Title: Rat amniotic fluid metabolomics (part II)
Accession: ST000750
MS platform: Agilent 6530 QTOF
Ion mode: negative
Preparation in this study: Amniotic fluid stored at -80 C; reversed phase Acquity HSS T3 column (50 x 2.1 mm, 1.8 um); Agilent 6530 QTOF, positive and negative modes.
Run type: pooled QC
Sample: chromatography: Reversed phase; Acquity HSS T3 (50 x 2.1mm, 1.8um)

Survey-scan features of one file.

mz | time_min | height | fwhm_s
160.842 | 22.30 | 2.7e3 | 11
313.271 | 22.30 | 2.6e3 | 7
233.860 | 22.30 | 1.9e3 | 10
203.886 | 22.30 | 1.6e3 | 10
164.837 | 22.30 | 1.1e3 | 10
187.874 | 22.30 | 9.4e2 | 9
251.202 | 22.31 | 3.0e3 | 3
162.839 | 22.31 | 2.7e3 | 12
488.245 | 22.31 | 2.3e3 | 4
492.115 | 22.31 | 2.3e3 | 10
508.125 | 22.31 | 1.6e3 | 9
235.859 | 22.31 | 1.1e3 | 8
342.265 | 22.31 | 9.7e2 | 3
670.391 | 22.32 | 3.4e3 | 3
372.900 | 22.32 | 1.3e3 | 7
460.281 | 22.32 | 1.3e3 | 4
269.842 | 22.32 | 1.2e3 | 6
271.835 | 22.32 | 1.1e3 | 6
445.209 | 22.32 | 9.7e2 | 4
164.926 | 22.33 | 3.6e3 | 23
310.930 | 22.33 | 2.2e3 | 23
388.296 | 22.33 | 2.1e3 | 4
304.914 | 22.33 | 2.0e3 | 10
378.916 | 22.33 | 1.6e3 | 6
166.923 | 22.33 | 1.4e3 | 11
232.914 | 22.33 | 1.4e3 | 6
300.261 | 22.33 | 1.0e3 | 4
269.839 | 22.33 | 1.0e3 | 9
604.317 | 22.34 | 1.9e3 | 3
398.323 | 22.34 | 1.5e3 | 6
588.332 | 22.34 | 1.5e3 | 3
682.333 | 22.34 | 1.3e3 | 3
149.918 | 22.34 | 9.6e2 | 24
205.840 | 22.34 | 2.6e3 | 9
102.943 | 22.34 | 2.4e3 | 8
594.286 | 22.34 | 1.9e3 | 3
321.241 | 22.34 | 1.2e3 | 3
508.875 | 22.34 | 1.2e3 | 7
207.836 | 22.35 | 2.3e3 | 9
506.129 | 22.35 | 1.8e3 | 4
119.908 | 22.36 | 5.0e3 | 56
502.153 | 22.36 | 3.0e3 | 23
504.147 | 22.36 | 2.6e3 | 10
494.109 | 22.36 | 2.1e3 | 9
283.260 | 22.36 | 1.0e3 | 12
580.317 | 22.37 | 4.6e3 | 3
658.335 | 22.37 | 2.3e3 | 3
386.284 | 22.37 | 1.8e3 | 4
720.292 | 22.37 | 1.6e3 | 3
457.141 | 22.37 | 1.2e3 | 14
832.278 | 22.38 | 2.0e3 | 4
616.355 | 22.38 | 1.7e3 | 6
239.200 | 22.38 | 1.2e3 | 3
215.032 | 22.38 | 1.1e3 | 17
400.207 | 22.38 | 1.1e3 | 4
171.139 | 22.38 | 1.0e3 | 5
638.278 | 22.39 | 5.2e3 | 4
624.305 | 22.39 | 5.2e3 | 4
702.321 | 22.39 | 4.8e3 | 4
421.202 | 22.39 | 3.9e3 | 3
764.290 | 22.39 | 3.8e3 | 4
506.325 | 22.39 | 2.4e3 | 3
770.310 | 22.39 | 1.7e3 | 4
636.349 | 22.39 | 1.7e3 | 4
686.277 | 22.39 | 1.6e3 | 4
692.291 | 22.39 | 1.4e3 | 4
754.262 | 22.39 | 1.4e3 | 4
714.277 | 22.39 | 1.3e3 | 4
377.445 | 22.39 | 1.3e3 | 17
500.186 | 22.39 | 1.3e3 | 5
706.259 | 22.39 | 1.0e3 | 4
546.282 | 22.39 | 3.7e3 | 3
488.163 | 22.39 | 1.5e3 | 10
490.156 | 22.39 | 1.5e3 | 22
138.895 | 22.39 | 1.3e3 | 20
536.253 | 22.39 | 1.1e3 | 4
736.259 | 22.39 | 1.0e3 | 3
215.868 | 22.39 | 9.8e2 | 3
516.155 | 22.40 | 2.7e3 | 9
371.238 | 22.40 | 1.5e3 | 10
503.153 | 22.40 | 1.4e3 | 8
542.293 | 22.40 | 1.2e3 | 12
132.868 | 22.41 | 2.6e3 | 228
506.134 | 22.41 | 1.8e3 | 3
792.574 | 22.41 | 1.6e3 | 3
194.923 | 22.41 | 1.0e3 | 29
221.946 | 22.42 | 1.0e3 | 9
226.976 | 22.42 | 9.4e2 | 18
640.361 | 22.43 | 3.4e3 | 3
251.201 | 22.43 | 2.2e3 | 3
983.995 | 22.43 | 1.2e3 | 24
469.168 | 22.43 | 1.2e3 | 6
407.203 | 22.43 | 1.1e3 | 4
307.204 | 22.44 | 2.6e3 | 4
748.548 | 22.44 | 1.5e3 | 4
552.311 | 22.44 | 1.5e3 | 3
419.236 | 22.44 | 1.3e3 | 2
355.147 | 22.44 | 1.2e3 | 3
427.252 | 22.44 | 1.2e3 | 5
298.248 | 22.44 | 9.7e2 | 10
365.104 | 22.44 | 5.2e3 | 3
285.162 | 22.44 | 4.8e3 | 3
363.178 | 22.44 | 4.4e3 | 4
538.333 | 22.44 | 4.2e3 | 3
607.348 | 22.44 | 3.4e3 | 3
582.357 | 22.44 | 3.0e3 | 3
347.122 | 22.44 | 2.9e3 | 4
493.135 | 22.44 | 2.8e3 | 4
355.074 | 22.44 | 2.7e3 | 3
559.331 | 22.44 | 2.6e3 | 3
279.164 | 22.44 | 2.2e3 | 33
357.072 | 22.44 | 2.2e3 | 4
337.205 | 22.44 | 2.0e3 | 4
455.410 | 22.44 | 2.0e3 | 2
354.151 | 22.44 | 1.8e3 | 4
547.308 | 22.44 | 1.7e3 | 3
303.233 | 22.44 | 1.7e3 | 4
415.125 | 22.44 | 1.6e3 | 3
287.158 | 22.44 | 1.6e3 | 3
342.151 | 22.44 | 1.5e3 | 3
373.131 | 22.44 | 1.5e3 | 3
381.137 | 22.44 | 1.4e3 | 3
198.931 | 22.44 | 1.4e3 | 17
323.190 | 22.44 | 1.4e3 | 3
549.303 | 22.44 | 1.4e3 | 3
353.073 | 22.44 | 1.4e3 | 3
363.106 | 22.44 | 1.3e3 | 3
789.547 | 22.44 | 1.1e3 | 2
400.159 | 22.45 | 2.8e3 | 4
524.336 | 22.45 | 2.4e3 | 3
650.400 | 22.45 | 2.3e3 | 3
414.137 | 22.45 | 1.8e3 | 3
431.178 | 22.45 | 1.8e3 | 7
372.127 | 22.45 | 1.7e3 | 3
608.339 | 22.45 | 1.5e3 | 3
487.117 | 22.45 | 1.5e3 | 5
561.122 | 22.45 | 1.5e3 | 4
555.106 | 22.45 | 1.2e3 | 5
541.339 | 22.45 | 1.2e3 | 6
623.093 | 22.45 | 1.1e3 | 5
737.306 | 22.45 | 1.0e3 | 3
384.091 | 22.45 | 9.4e2 | 3
423.275 | 22.46 | 4.1e3 | 3
606.333 | 22.46 | 2.6e3 | 3
379.153 | 22.46 | 1.2e3 | 3
653.402 | 22.46 | 1.2e3 | 3
349.242 | 22.46 | 9.9e2 | 22
459.137 | 22.46 | 9.7e2 | 10
399.274 | 22.47 | 2.0e3 | 2
684.349 | 22.47 | 1.8e3 | 3
180.972 | 22.48 | 1.5e3 | 13
466.297 | 22.48 | 1.4e3 | 2
544.316 | 22.48 | 1.1e3 | 3
499.166 | 22.48 | 9.9e2 | 5
232.917 | 22.49 | 1.0e3 | 13
655.417 | 22.49 | 9.3e2 | 4
540.331 | 22.49 | 2.4e3 | 6
303.230 | 22.49 | 1.6e3 | 4
205.842 | 22.49 | 1.4e3 | 4
712.441 | 22.50 | 3.3e3 | 4
680.413 | 22.50 | 1.7e3 | 4
682.428 | 22.50 | 1.5e3 | 3
395.248 | 22.50 | 1.4e3 | 5
377.139 | 22.50 | 1.2e3 | 3
407.179 | 22.50 | 1.2e3 | 3
325.269 | 22.50 | 1.0e3 | 5
509.383 | 22.50 | 9.5e2 | 2
516.321 | 22.51 | 2.3e3 | 4
445.209 | 22.51 | 1.8e3 | 16
494.109 | 22.51 | 1.7e3 | 10
506.132 | 22.51 | 1.6e3 | 13
201.889 | 22.51 | 1.6e3 | 12
363.243 | 22.51 | 1.5e3 | 10
313.177 | 22.51 | 1.4e3 | 3
594.348 | 22.51 | 1.4e3 | 4
345.206 | 22.51 | 1.2e3 | 4
297.155 | 22.51 | 9.8e2 | 5
582.330 | 22.51 | 9.7e2 | 3
467.169 | 22.51 | 9.6e2 | 16
592.361 | 22.52 | 4.1e3 | 3
492.116 | 22.52 | 1.7e3 | 11
488.157 | 22.52 | 1.6e3 | 19
372.901 | 22.52 | 1.3e3 | 13
702.405 | 22.52 | 9.3e2 | 5
347.259 | 22.53 | 3.7e3 | 3
378.917 | 22.53 | 1.8e3 | 13
700.395 | 22.53 | 1.4e3 | 3
504.308 | 22.53 | 1.4e3 | 3
508.874 | 22.53 | 1.0e3 | 11
162.932 | 22.53 | 9.8e2 | 14
516.154 | 22.54 | 2.5e3 | 13
205.839 | 22.54 | 1.6e3 | 9
508.125 | 22.54 | 1.3e3 | 6
215.032 | 22.54 | 1.1e3 | 11
488.162 | 22.54 | 1.7e3 | 12
500.182 | 22.54 | 1.1e3 | 7
297.244 | 22.55 | 5.1e3 | 4
558.332 | 22.56 | 4.3e3 | 3
636.350 | 22.56 | 2.2e3 | 2
449.325 | 22.56 | 2.1e3 | 4
